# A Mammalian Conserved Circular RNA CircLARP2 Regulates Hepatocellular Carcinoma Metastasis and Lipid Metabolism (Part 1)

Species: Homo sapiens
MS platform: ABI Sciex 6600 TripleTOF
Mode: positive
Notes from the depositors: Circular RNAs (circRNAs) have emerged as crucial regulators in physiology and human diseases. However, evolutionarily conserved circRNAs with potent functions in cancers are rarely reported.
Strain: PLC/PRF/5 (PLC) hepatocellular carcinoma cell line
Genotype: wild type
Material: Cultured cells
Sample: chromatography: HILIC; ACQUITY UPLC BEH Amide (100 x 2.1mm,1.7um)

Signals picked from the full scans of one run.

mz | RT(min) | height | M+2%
668.068 | 0.34 | 4.5e3 | 14
491.287 | 0.36 | 1.2e4 | 6
694.132 | 0.37 | 3.5e3 | -
179.996 | 0.37 | 3.2e3 | -
355.064 | 0.41 | 7.3e3 | -
311.125 | 0.41 | 3.7e3 | -
370.352 | 0.41 | 2.5e3 | -
419.233 | 0.42 | 1.4e4 | -
363.170 | 0.42 | 6.9e3 | -
497.274 | 0.42 | 5.0e3 | -
731.413 | 0.44 | 5.4e3 | -
319.281 | 0.44 | 3.6e3 | -
758.219 | 0.46 | 2.1e4 | 61
708.507 | 0.46 | 2.1e4 | -
379.351 | 0.46 | 2.0e4 | -
688.194 | 0.46 | 1.8e4 | -
661.392 | 0.46 | 1.5e4 | -
259.167 | 0.46 | 1.4e4 | -
701.400 | 0.46 | 1.3e4 | 25
203.142 | 0.46 | 1.2e4 | -
445.113 | 0.46 | 1.1e4 | -
768.571 | 0.46 | 9.3e3 | -
740.539 | 0.46 | 8.7e3 | -
497.378 | 0.46 | 8.7e3 | -
1194.816 | 0.46 | 7.9e3 | -
281.050 | 0.46 | 7.4e3 | -
751.544 | 0.46 | 7.2e3 | -
624.414 | 0.46 | 6.8e3 | -
721.500 | 0.46 | 6.8e3 | -
724.515 | 0.46 | 6.5e3 | -
807.509 | 0.46 | 6.1e3 | -
687.436 | 0.46 | 5.6e3 | -
409.332 | 0.46 | 5.4e3 | -
427.339 | 0.46 | 5.3e3 | -
577.513 | 0.46 | 5.1e3 | -
163.111 | 0.46 | 5.1e3 | -
438.460 | 0.46 | 4.5e3 | -
455.373 | 0.46 | 4.2e3 | -
327.077 | 0.46 | 4.0e3 | -
465.446 | 0.46 | 3.3e3 | -
603.528 | 0.46 | 2.9e3 | -
658.510 | 0.46 | 2.8e3 | -
745.494 | 0.46 | 2.7e3 | -
736.536 | 0.46 | 2.7e3 | -
167.034 | 0.47 | 2.0e4 | -
654.329 | 0.47 | 1.4e4 | -
822.477 | 0.47 | 1.2e4 | 21
442.349 | 0.47 | 1.1e4 | -
414.267 | 0.47 | 1.1e4 | -
659.284 | 0.47 | 9.6e3 | -
113.133 | 0.47 | 9.3e3 | -
308.039 | 0.47 | 8.4e3 | -
419.315 | 0.47 | 5.4e3 | -
218.499 | 0.47 | 4.4e3 | -
371.098 | 0.47 | 4.3e3 | -
223.063 | 0.47 | 4.2e3 | -
127.109 | 0.47 | 3.7e3 | -
462.144 | 0.47 | 2.7e3 | -
429.087 | 0.47 | 2.6e3 | -
374.972 | 0.48 | 2.1e4 | -
212.951 | 0.48 | 1.5e4 | -
407.277 | 0.48 | 1.4e4 | -
554.544 | 0.48 | 1.2e4 | -
121.027 | 0.48 | 1.2e4 | -
389.268 | 0.48 | 1.1e4 | -
368.387 | 0.48 | 8.8e3 | -
238.960 | 0.48 | 6.9e3 | -
251.045 | 0.48 | 2.7e3 | -
116.052 | 0.49 | 2.0e4 | -
484.468 | 0.49 | 1.6e4 | -
806.500 | 0.49 | 1.1e4 | -
363.278 | 0.49 | 1.1e4 | -
298.309 | 0.49 | 1.0e4 | -
270.278 | 0.49 | 7.4e3 | -
596.597 | 0.49 | 5.8e3 | -
387.310 | 0.49 | 4.6e3 | -
235.167 | 0.49 | 3.2e3 | -
250.176 | 0.50 | 2.1e4 | -
312.321 | 0.50 | 2.0e4 | -
303.305 | 0.50 | 1.7e4 | -
434.308 | 0.50 | 1.7e4 | -
236.162 | 0.50 | 1.3e4 | -
131.086 | 0.50 | 6.1e3 | -
324.323 | 0.50 | 5.7e3 | -
161.133 | 0.50 | 4.9e3 | -
334.308 | 0.51 | 2.1e4 | -
312.326 | 0.51 | 1.7e4 | -
149.132 | 0.51 | 1.5e4 | -
266.171 | 0.51 | 1.5e4 | -
153.091 | 0.51 | 1.4e4 | -
189.113 | 0.51 | 1.4e4 | -
520.506 | 0.51 | 1.2e4 | -
165.164 | 0.51 | 1.2e4 | -
135.118 | 0.51 | 1.1e4 | -
81.068 | 0.51 | 1.0e4 | -
212.173 | 0.51 | 9.3e3 | -
170.153 | 0.51 | 8.5e3 | -
149.095 | 0.51 | 8.4e3 | -
147.117 | 0.51 | 8.3e3 | -
184.168 | 0.51 | 8.2e3 | -
363.309 | 0.51 | 8.0e3 | -
319.187 | 0.51 | 6.4e3 | -
91.053 | 0.51 | 6.1e3 | -
530.348 | 0.51 | 6.0e3 | -
111.079 | 0.51 | 5.8e3 | -
114.090 | 0.51 | 5.5e3 | -
139.111 | 0.51 | 5.2e3 | -
395.360 | 0.51 | 4.6e3 | -
449.345 | 0.51 | 4.3e3 | -
408.365 | 0.51 | 4.0e3 | -
155.106 | 0.52 | 2.2e4 | -
225.138 | 0.52 | 1.7e4 | -
123.117 | 0.52 | 1.4e4 | -
142.122 | 0.52 | 1.3e4 | -
221.227 | 0.52 | 1.1e4 | -
170.118 | 0.52 | 1.1e4 | -
137.132 | 0.52 | 1.0e4 | -
107.085 | 0.52 | 9.8e3 | -
95.085 | 0.52 | 9.4e3 | -
111.115 | 0.52 | 9.4e3 | -
135.080 | 0.52 | 9.4e3 | -
125.095 | 0.52 | 8.7e3 | -
156.137 | 0.52 | 7.5e3 | -
364.354 | 0.52 | 6.9e3 | -
285.240 | 0.52 | 6.0e3 | -
376.316 | 0.54 | 2.0e4 | -
424.364 | 0.54 | 1.3e4 | -
326.303 | 0.54 | 1.3e4 | -
438.375 | 0.54 | 1.1e4 | -
324.291 | 0.54 | 9.4e3 | -
312.253 | 0.54 | 9.2e3 | -
452.390 | 0.54 | 7.3e3 | -
407.334 | 0.54 | 7.1e3 | -
97.100 | 0.54 | 6.4e3 | -
317.285 | 0.54 | 5.9e3 | -
411.346 | 0.54 | 3.6e3 | -
496.418 | 0.55 | 2.0e4 | -
308.293 | 0.55 | 1.8e4 | -
318.239 | 0.55 | 1.4e4 | -
370.332 | 0.55 | 1.0e4 | -
270.241 | 0.55 | 4.3e3 | -
468.383 | 0.56 | 2.3e4 | -
512.412 | 0.56 | 2.2e4 | -
265.200 | 0.56 | 2.2e4 | -
372.343 | 0.56 | 1.4e4 | -
344.311 | 0.56 | 1.4e4 | -
261.218 | 0.56 | 1.3e4 | -
242.209 | 0.56 | 1.3e4 | -
276.231 | 0.56 | 1.2e4 | -
310.233 | 0.56 | 1.0e4 | -
214.180 | 0.56 | 5.7e3 | -
390.268 | 0.56 | 5.4e3 | -
268.226 | 0.56 | 4.5e3 | -
351.303 | 0.56 | 3.8e3 | -
584.470 | 0.57 | 2.3e4 | -
130.064 | 0.57 | 1.1e4 | -
722.502 | 0.57 | 8.5e3 | -
186.147 | 0.57 | 5.1e3 | -
796.613 | 0.58 | 2.3e4 | -
822.631 | 0.58 | 8.7e3 | -
837.614 | 0.58 | 7.5e3 | -
799.603 | 0.58 | 4.5e3 | -
692.551 | 0.59 | 2.2e4 | -
815.630 | 0.59 | 2.1e4 | -
758.213 | 0.59 | 1.2e4 | -
724.519 | 0.59 | 1.1e4 | -
603.534 | 0.59 | 1.0e4 | -
740.551 | 0.59 | 7.8e3 | -
798.538 | 0.59 | 7.5e3 | -
388.389 | 0.59 | 7.5e3 | -
765.558 | 0.59 | 6.8e3 | -
627.531 | 0.59 | 6.1e3 | -
824.555 | 0.59 | 5.4e3 | -
730.271 | 0.59 | 5.4e3 | -
784.149 | 0.59 | 5.2e3 | -
623.499 | 0.59 | 4.7e3 | -
609.515 | 0.59 | 4.4e3 | -
649.522 | 0.59 | 4.2e3 | -
599.499 | 0.59 | 4.1e3 | -
601.514 | 0.59 | 4.0e3 | -
731.264 | 0.59 | 3.9e3 | -
626.520 | 0.59 | 3.9e3 | -
756.201 | 0.59 | 3.3e3 | -
760.213 | 0.59 | 3.3e3 | -
418.391 | 0.59 | 3.0e3 | -
608.509 | 0.59 | 2.6e3 | -
666.431 | 0.59 | 2.3e3 | -
312.360 | 0.61 | 1.9e4 | -
748.530 | 0.61 | 1.9e4 | -
285.334 | 0.61 | 1.4e4 | -
728.516 | 0.61 | 9.8e3 | -
443.232 | 0.61 | 6.0e3 | -
575.504 | 0.61 | 5.5e3 | -
751.541 | 0.61 | 4.7e3 | -
549.485 | 0.61 | 4.1e3 | -
406.349 | 0.61 | 3.6e3 | -
276.278 | 0.62 | 2.1e4 | -
357.353 | 0.63 | 1.2e4 | -
676.450 | 0.63 | 1.1e4 | -
684.195 | 0.63 | 3.5e3 | -
387.266 | 0.63 | 2.9e3 | -
771.508 | 0.63 | 2.8e3 | -
214.250 | 0.63 | 2.5e3 | -
680.472 | 0.63 | 2.3e3 | -
650.434 | 0.64 | 1.8e4 | -
334.292 | 0.64 | 9.5e3 | -
134.060 | 0.64 | 6.2e3 | -
811.665 | 0.64 | 5.6e3 | -
813.684 | 0.64 | 5.2e3 | -
228.268 | 0.64 | 5.0e3 | -
270.313 | 0.64 | 4.8e3 | -
572.329 | 0.64 | 4.6e3 | -
596.329 | 0.64 | 4.4e3 | -
325.249 | 0.64 | 4.4e3 | -
272.296 | 0.64 | 3.6e3 | -
314.341 | 0.64 | 3.5e3 | -
301.368 | 0.64 | 3.3e3 | -
636.447 | 0.64 | 3.1e3 | -
385.266 | 0.64 | 2.9e3 | -
574.349 | 0.64 | 2.4e3 | -
550.346 | 0.65 | 1.4e4 | -
729.583 | 0.65 | 9.4e3 | -
524.332 | 0.65 | 6.8e3 | -
726.558 | 0.65 | 6.8e3 | -
522.314 | 0.65 | 5.6e3 | -
242.286 | 0.65 | 5.4e3 | -
741.524 | 0.65 | 5.1e3 | -
244.262 | 0.65 | 4.9e3 | -
303.173 | 0.65 | 4.8e3 | -
731.600 | 0.65 | 4.6e3 | -
723.536 | 0.65 | 3.6e3 | -
554.286 | 0.65 | 2.9e3 | -
622.399 | 0.65 | 2.5e3 | -
675.541 | 0.66 | 1.9e4 | -
689.554 | 0.66 | 1.4e4 | -
262.236 | 0.66 | 1.1e4 | -
300.290 | 0.66 | 7.6e3 | -
608.387 | 0.66 | 5.3e3 | -
381.295 | 0.66 | 4.4e3 | -
253.164 | 0.66 | 3.7e3 | -
426.354 | 0.66 | 3.6e3 | -
564.353 | 0.66 | 3.1e3 | -
228.233 | 0.66 | 2.4e3 | -
149.023 | 0.67 | 1.4e4 | -
393.283 | 0.67 | 1.0e4 | -
244.188 | 0.67 | 3.5e3 | -
570.459 | 0.67 | 3.0e3 | -
536.156 | 0.67 | 2.8e3 | -
202.086 | 0.68 | 9.2e3 | -
393.287 | 0.68 | 5.8e3 | -
237.170 | 0.68 | 4.8e3 | -
219.110 | 0.68 | 3.9e3 | -
614.479 | 0.68 | 3.7e3 | -
251.187 | 0.68 | 3.3e3 | -
306.262 | 0.68 | 3.2e3 | -
802.550 | 0.68 | 2.7e3 | -
244.192 | 0.68 | 2.6e3 | -
60.044 | 0.68 | 2.4e3 | -
200.199 | 0.68 | 2.3e3 | -
139.110 | 0.68 | 2.3e3 | -
376.258 | 0.70 | 2.1e4 | -
387.307 | 0.70 | 9.9e3 | -
415.339 | 0.70 | 9.9e3 | -
331.282 | 0.70 | 7.8e3 | -
267.266 | 0.70 | 7.5e3 | -
265.251 | 0.70 | 7.4e3 | -
109.100 | 0.70 | 6.7e3 | -
263.237 | 0.70 | 6.5e3 | -
336.323 | 0.70 | 6.5e3 | -
310.308 | 0.70 | 5.8e3 | -
355.283 | 0.70 | 4.9e3 | -
485.288 | 0.70 | 4.2e3 | -
321.314 | 0.70 | 4.1e3 | -
156.137 | 0.70 | 3.1e3 | -
455.332 | 0.70 | 2.9e3 | -
254.247 | 0.70 | 2.9e3 | -
600.465 | 0.70 | 2.5e3 | -
251.980 | 0.70 | 2.3e3 | -
331.285 | 0.71 | 7.0e3 | -
317.321 | 0.71 | 6.2e3 | -
607.385 | 0.71 | 6.0e3 | -
124.088 | 0.71 | 5.1e3 | -
435.390 | 0.71 | 4.7e3 | -
360.316 | 0.71 | 3.8e3 | -
257.245 | 0.71 | 3.5e3 | -
294.239 | 0.71 | 2.9e3 | -
658.506 | 0.72 | 5.6e3 | -
427.300 | 0.72 | 3.0e3 | -
100.076 | 0.72 | 2.7e3 | -
637.305 | 0.72 | 2.4e3 | -
229.198 | 0.72 | 2.3e3 | -
279.160 | 0.73 | 4.1e3 | -
707.530 | 0.73 | 3.1e3 | -
748.569 | 0.73 | 2.4e3 | -
134.062 | 0.74 | 5.7e3 | -
644.489 | 0.74 | 2.7e3 | -
690.542 | 0.74 | 2.6e3 | -
278.247 | 0.74 | 2.3e3 | -
230.247 | 0.75 | 2.0e4 | -
196.094 | 0.75 | 9.9e3 | -
281.194 | 0.75 | 9.2e3 | -
179.070 | 0.75 | 6.1e3 | -
136.074 | 0.75 | 6.1e3 | -
137.060 | 0.75 | 4.1e3 | -
520.328 | 0.75 | 3.7e3 | -
298.272 | 0.75 | 3.7e3 | -
678.499 | 0.75 | 3.1e3 | -
114.090 | 0.76 | 1.5e4 | -
130.064 | 0.76 | 1.3e4 | -
223.152 | 0.76 | 8.6e3 | -
107.048 | 0.76 | 6.9e3 | -
245.134 | 0.76 | 4.2e3 | -
307.222 | 0.76 | 3.7e3 | -
688.516 | 0.76 | 2.8e3 | -
392.289 | 0.76 | 2.3e3 | -
102.054 | 0.77 | 2.0e4 | -
84.044 | 0.77 | 5.9e3 | -
146.059 | 0.77 | 3.2e3 | -
74.023 | 0.77 | 3.0e3 | -
390.264 | 0.77 | 2.9e3 | -
372.343 | 0.79 | 4.1e3 | -
353.268 | 0.79 | 2.6e3 | -
171.137 | 0.80 | 5.1e3 | -
476.301 | 0.80 | 4.8e3 | -
150.054 | 0.80 | 3.2e3 | -
155.108 | 0.80 | 3.1e3 | -
104.070 | 0.81 | 4.7e3 | -
344.314 | 0.81 | 3.8e3 | -
381.298 | 0.81 | 3.3e3 | -
485.501 | 0.81 | 2.9e3 | -
325.247 | 0.82 | 2.1e4 | -
74.059 | 0.82 | 1.4e4 | -
267.178 | 0.82 | 9.2e3 | -
326.246 | 0.82 | 4.8e3 | -
233.172 | 0.82 | 4.5e3 | -
371.228 | 0.82 | 3.6e3 | -
237.169 | 0.82 | 3.0e3 | -
731.537 | 0.82 | 3.0e3 | -
176.088 | 0.82 | 3.0e3 | -
239.238 | 0.82 | 2.3e3 | -
315.104 | 0.82 | 2.3e3 | -
175.085 | 0.83 | 9.2e3 | -
132.043 | 0.83 | 4.6e3 | -
770.592 | 0.83 | 3.3e3 | -
750.543 | 0.83 | 2.6e3 | -
296.254 | 0.84 | 6.4e3 | -
273.426 | 0.84 | 5.8e3 | -
768.553 | 0.84 | 2.5e3 | -
209.136 | 0.85 | 6.8e3 | -
311.231 | 0.85 | 4.1e3 | -
157.973 | 0.85 | 4.0e3 | -
136.060 | 0.85 | 2.6e3 | -
536.164 | 0.85 | 2.4e3 | -
150.053 | 0.86 | 5.6e3 | -
664.448 | 0.86 | 5.3e3 | -
231.119 | 0.86 | 5.0e3 | -
86.059 | 0.86 | 3.8e3 | -
520.331 | 0.86 | 3.6e3 | -
564.356 | 0.86 | 2.8e3 | -
173.073 | 0.86 | 2.7e3 | -
253.163 | 0.87 | 6.4e3 | -
157.075 | 0.87 | 4.3e3 | -
233.174 | 0.87 | 3.8e3 | -
221.091 | 0.87 | 3.7e3 | -
125.070 | 0.87 | 3.5e3 | -
131.068 | 0.87 | 2.6e3 | -
353.263 | 0.87 | 2.4e3 | -
376.260 | 0.89 | 6.0e3 | -
81.016 | 0.89 | 5.6e3 | -
90.054 | 0.89 | 5.6e3 | -
72.044 | 0.89 | 3.3e3 | -
80.024 | 0.89 | 3.1e3 | -
746.599 | 0.90 | 9.2e3 | -
358.240 | 0.90 | 2.7e3 | -
482.400 | 0.90 | 2.7e3 | -
63.997 | 0.91 | 9.9e3 | -
393.290 | 0.91 | 2.4e3 | -
286.312 | 0.92 | 3.3e3 | -
132.045 | 0.93 | 3.6e3 | -
231.251 | 0.95 | 2.8e3 | -
217.107 | 0.96 | 7.9e3 | -
231.097 | 0.96 | 5.2e3 | -
334.291 | 0.96 | 3.9e3 | -
122.680 | 0.97 | 6.1e3 | -
192.158 | 0.97 | 5.7e3 | -
173.076 | 0.97 | 4.2e3 | -
349.179 | 0.97 | 2.7e3 | -
520.326 | 0.97 | 2.6e3 | -
78.033 | 0.99 | 9.4e3 | -
339.286 | 0.99 | 5.3e3 | -
273.430 | 0.99 | 4.6e3 | -
798.533 | 0.99 | 4.5e3 | -
321.128 | 0.99 | 3.1e3 | -
702.557 | 0.99 | 3.0e3 | -
755.543 | 0.99 | 3.0e3 | -
818.603 | 0.99 | 3.0e3 | -
415.253 | 0.99 | 2.9e3 | -
89.071 | 0.99 | 2.3e3 | -
243.087 | 1.00 | 2.1e4 | -
339.290 | 1.00 | 6.4e3 | -
